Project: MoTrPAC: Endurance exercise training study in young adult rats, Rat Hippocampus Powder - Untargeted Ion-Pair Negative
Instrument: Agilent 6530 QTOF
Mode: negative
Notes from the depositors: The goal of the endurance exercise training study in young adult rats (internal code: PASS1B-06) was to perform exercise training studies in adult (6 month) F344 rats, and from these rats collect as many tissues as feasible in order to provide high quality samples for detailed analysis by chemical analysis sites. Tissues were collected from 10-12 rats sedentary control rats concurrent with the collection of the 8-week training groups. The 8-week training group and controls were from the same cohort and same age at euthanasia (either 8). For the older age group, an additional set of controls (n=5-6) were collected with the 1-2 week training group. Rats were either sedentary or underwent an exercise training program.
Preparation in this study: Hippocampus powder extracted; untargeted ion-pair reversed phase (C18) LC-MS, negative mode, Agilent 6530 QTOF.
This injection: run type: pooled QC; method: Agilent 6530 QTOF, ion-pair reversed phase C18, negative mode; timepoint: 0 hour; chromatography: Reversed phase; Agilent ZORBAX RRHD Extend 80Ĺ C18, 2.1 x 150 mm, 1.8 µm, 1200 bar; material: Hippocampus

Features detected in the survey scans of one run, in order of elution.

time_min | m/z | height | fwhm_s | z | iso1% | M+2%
17.26 | 477.305 | 1.1e3 | 8 | - | - | -
17.26 | 743.642 | 9.7e2 | 8 | - | - | -
17.28 | 876.579 | 9.3e2 | 5 | - | - | -
17.28 | 969.717 | 8.1e2 | 14 | - | - | -
17.29 | 945.557 | 2.9e3 | 7 | 1 | 55 | -
17.29 | 472.346 | 1.8e3 | 7 | - | - | -
17.29 | 802.614 | 1.7e3 | 23 | - | - | -
17.29 | 373.311 | 1.5e3 | 8 | - | - | -
17.29 | 877.560 | 1.2e3 | 19 | 1 | 59 | -
17.31 | 789.536 | 1.3e3 | 10 | - | - | -
17.31 | 653.454 | 8.6e2 | 10 | - | - | -
17.33 | 780.550 | 2.1e3 | 6 | - | - | -
17.33 | 582.375 | 1.7e3 | 16 | - | - | -
17.33 | 968.537 | 1.7e3 | 14 | - | - | -
17.33 | 928.539 | 1.6e3 | 5 | - | - | -
17.33 | 803.613 | 1.5e3 | 8 | - | - | -
17.33 | 627.572 | 1.2e3 | 19 | - | - | -
17.33 | 725.617 | 1.0e3 | 16 | - | - | -
17.33 | 932.508 | 9.1e2 | 6 | - | - | -
17.33 | 618.300 | 8.7e2 | 22 | - | - | -
17.34 | 143.992 | 2.0e3 | 23 | - | - | -
17.34 | 914.596 | 1.1e3 | 18 | - | - | -
17.34 | 823.498 | 1.0e3 | 20 | - | - | -
17.34 | 947.557 | 1.0e3 | 20 | - | - | -
17.34 | 708.544 | 8.6e2 | 10 | - | - | -
17.36 | 781.567 | 1.6e3 | 21 | - | - | -
17.36 | 382.258 | 1.2e3 | 9 | - | - | -
17.38 | 297.280 | 3.3e3 | 8 | 1 | 30 | -
17.38 | 839.489 | 1.2e3 | 6 | - | - | -
17.39 | 896.625 | 1.5e3 | 28 | - | - | -
17.39 | 379.283 | 1.4e3 | 7 | - | - | -
17.41 | 1140.494 | 1.4e3 | 24 | - | - | -
17.44 | 1056.518 | 1.1e3 | 12 | - | - | -
